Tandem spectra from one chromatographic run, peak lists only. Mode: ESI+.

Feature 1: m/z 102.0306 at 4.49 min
# DOMINANT (>30%)
88.0224 / 79.0155
# INTERMEDIATE (5-30%)
102.0339 / 100.0285 / 100.0066 / 97.0269 / 92.9813 / 91.0265 / 89.0173 / 84.9634 / 81.9471
# MINOR (<5%)
88.0771 / 79.9292

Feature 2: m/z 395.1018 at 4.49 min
# DOMINANT (>30%)
393.2836 / 393.2208 / 380.0889 / 365.0603 / 283.0863 / 269.1283 / 264.1431 / 213.1626 / 206.0543 / 197.1114 / 191.1111 / 155.1024 / 146.9921 / 95.0869

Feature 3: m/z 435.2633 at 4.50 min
# DOMINANT (>30%)
433.2891 / 433.2546 / 416.2285 / 415.2355 / 396.1114 / 395.1103 / 228.1373
# INTERMEDIATE (5-30%)
397.1148 / 382.0894 / 352.1456 / 339.1769 / 331.1574 / 269.1055 / 187.0145

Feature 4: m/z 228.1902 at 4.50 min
# DOMINANT (>30%)
212.1318 / 211.1701 / 211.1378 / 210.1571 / 209.1542 / 193.1572 / 185.9790 / 171.0980 / 161.0426 / 116.9458 / 109.1025 / 97.0983 / 83.0843 / 81.0703

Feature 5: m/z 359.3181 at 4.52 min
# DOMINANT (>30%)
240.2304
# INTERMEDIATE (5-30%)
357.2060 / 342.2634 / 322.2082 / 314.9403 / 247.1310 / 241.2320 / 236.0968 / 228.2308 / 189.0589 / 188.1405 / 167.0688 / 133.1004 / 89.0775

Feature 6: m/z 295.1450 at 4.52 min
# DOMINANT (>30%)
279.1990 / 214.1228 / 107.0485
# INTERMEDIATE (5-30%)
293.2045 / 285.1530 / 273.1497 / 264.1078 / 250.1878 / 249.1092 / 203.1792 / 186.0905 / 183.1052 / 177.0773 / 149.1234

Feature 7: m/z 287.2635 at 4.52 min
# DOMINANT (>30%)
287.2657 / 270.2455 / 263.0706 / 226.2158 / 175.1492
# INTERMEDIATE (5-30%)
271.2477 / 245.0891 / 227.2222 / 194.0445 / 156.1081 / 132.1012 / 124.9871 / 88.0754 / 84.0432

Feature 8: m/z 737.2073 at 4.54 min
# DOMINANT (>30%)
395.1100 / 365.1004
# INTERMEDIATE (5-30%)
396.1161 / 395.1902 / 380.0785 / 366.1057 / 366.0629 / 365.2149 / 365.1818 / 335.0490
# MINOR (<5%)
395.2365 / 393.2319 / 351.0873 / 336.0542

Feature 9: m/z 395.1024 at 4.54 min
# DOMINANT (>30%)
395.1063
# INTERMEDIATE (5-30%)
393.2703 / 379.2465 / 365.0647 / 338.6533 / 267.1309 / 267.0918 / 252.1654 / 181.0856 / 165.0708 / 158.0837 / 149.0942 / 123.0403 / 93.0697

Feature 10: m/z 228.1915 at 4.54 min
# DOMINANT (>30%)
212.1745 / 207.0929 / 194.1576 / 193.1582 / 189.0971 / 181.0882 / 174.0893 / 169.1227 / 150.0630 / 144.1133 / 137.1065 / 121.1021 / 111.0768 / 109.1046

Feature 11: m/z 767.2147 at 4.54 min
# DOMINANT (>30%)
396.1132 / 395.1107
# INTERMEDIATE (5-30%)
749.4166 / 646.0640 / 595.3156 / 425.2484 / 423.2257 / 417.1605 / 393.2117 / 380.0795 / 374.1754 / 365.1019 / 355.1139 / 243.1548

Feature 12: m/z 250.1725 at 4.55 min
# DOMINANT (>30%)
250.1761
# INTERMEDIATE (5-30%)
233.9640 / 233.1975 / 233.1198 / 229.0915 / 223.8680 / 221.0894 / 219.0758 / 203.0771 / 190.0919 / 182.9840 / 182.9544 / 176.9713 / 174.9859

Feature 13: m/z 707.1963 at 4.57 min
# DOMINANT (>30%)
365.1001
# INTERMEDIATE (5-30%)
705.3630 / 452.7918 / 366.0980 / 363.1774 / 354.1991 / 343.2245 / 342.0935 / 337.1092 / 335.1819 / 335.0632 / 312.0926 / 307.2390 / 297.0507

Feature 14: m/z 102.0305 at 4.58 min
# DOMINANT (>30%)
97.0284 / 91.0251 / 88.0229 / 79.0183
# INTERMEDIATE (5-30%)
98.0243 / 89.0135 / 84.9653
# MINOR (<5%)
92.9832

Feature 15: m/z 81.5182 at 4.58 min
# DOMINANT (>30%)
79.0149 / 78.9996

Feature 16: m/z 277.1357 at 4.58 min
# DOMINANT (>30%)
263.1543 / 260.1667 / 259.1610 / 258.0779 / 255.1130 / 248.1204 / 247.0901 / 230.0050 / 209.1629 / 197.9226 / 183.9085 / 179.0711 / 149.0990 / 122.1046

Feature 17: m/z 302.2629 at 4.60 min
# DOMINANT (>30%)
302.2661 / 287.0997 / 284.2562 / 267.2527 / 266.2454 / 260.0992 / 256.1853 / 249.2408 / 189.0450 / 153.0643 / 137.0575 / 125.0960
# INTERMEDIATE (5-30%)
281.1575 / 112.0756

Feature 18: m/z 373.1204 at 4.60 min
# DOMINANT (>30%)
358.1002 / 343.0788 / 340.0902 / 339.0816 / 315.0802 / 312.1006 / 311.0945 / 299.0520 / 261.1306 / 207.0698
# INTERMEDIATE (5-30%)
364.1679 / 255.1002 / 151.1106 / 141.0948

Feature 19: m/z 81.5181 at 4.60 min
# DOMINANT (>30%)
79.0160

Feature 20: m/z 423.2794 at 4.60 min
# DOMINANT (>30%)
240.2315
# INTERMEDIATE (5-30%)
421.2870 / 421.2427 / 421.2334 / 421.2179 / 402.1556 / 295.2115 / 259.1084 / 249.0241 / 209.1111 / 203.0769 / 168.0837 / 165.1243 / 102.0652

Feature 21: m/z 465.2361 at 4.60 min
# DOMINANT (>30%)
463.3004 / 463.2677 / 447.2608 / 433.1640 / 409.6577 / 402.2394 / 305.1339 / 268.0943 / 251.1265 / 249.1154 / 205.0556 / 183.0982 / 177.0591 / 80.0520

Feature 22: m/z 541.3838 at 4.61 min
# DOMINANT (>30%)
541.3878 / 541.3759 / 539.3200 / 539.2837 / 291.2028 / 233.1791 / 175.1319 / 117.0926 / 115.0723
# INTERMEDIATE (5-30%)
351.2014 / 237.1865 / 184.0731 / 130.0911 / 82.0751

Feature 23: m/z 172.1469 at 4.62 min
# DOMINANT (>30%)
172.1502 / 150.0130 / 127.9908 / 120.1245
# INTERMEDIATE (5-30%)
162.0012 / 156.9744 / 155.1228 / 155.1069 / 154.1249 / 142.1274 / 141.1090 / 130.9688 / 110.0095 / 101.0822

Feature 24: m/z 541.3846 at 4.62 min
# DOMINANT (>30%)
291.2197 / 175.1336 / 117.0925 / 101.0963
# INTERMEDIATE (5-30%)
539.2806 / 498.4915 / 314.1209 / 295.2011 / 283.1264 / 233.1755 / 217.1620 / 175.1572 / 167.0711 / 115.0743

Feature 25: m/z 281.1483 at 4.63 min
# DOMINANT (>30%)
211.0732
# INTERMEDIATE (5-30%)
265.1726 / 263.1675 / 248.1046 / 225.0903 / 213.0579 / 186.1173 / 174.0444 / 153.1258 / 145.1016 / 145.0632 / 137.0568 / 124.9914 / 107.0490

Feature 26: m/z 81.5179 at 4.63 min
# DOMINANT (>30%)
79.0167

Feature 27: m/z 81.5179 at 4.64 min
# DOMINANT (>30%)
79.0167

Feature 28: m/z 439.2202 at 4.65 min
# DOMINANT (>30%)
437.2564 / 430.1373 / 399.0725 / 389.4539 / 386.0874 / 345.2148 / 282.1496 / 258.0299 / 241.1107 / 207.1730 / 193.1249 / 176.1276 / 170.0245 / 115.0723

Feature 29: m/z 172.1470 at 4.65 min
# DOMINANT (>30%)
172.1493 / 142.1180 / 132.0012
# INTERMEDIATE (5-30%)
156.1328 / 155.1050 / 150.0170 / 144.0631 / 129.0965 / 128.1076 / 114.0907 / 109.0659 / 93.0677 / 88.0118 / 84.9597

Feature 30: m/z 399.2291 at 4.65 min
# DOMINANT (>30%)
397.2081 / 342.1561 / 330.0936 / 317.1478 / 300.2597 / 296.3034 / 253.0383 / 227.1271 / 211.1364 / 193.1277 / 171.0953 / 163.1483 / 125.0961 / 91.0531

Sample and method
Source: Homo sapiens
Acquired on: maXis
Time: 4 months after first collection (Time2)
Extract: ethanol-water (1:1)
Method: maXis Impact, ESI positive
Material: hand skin swab
Study: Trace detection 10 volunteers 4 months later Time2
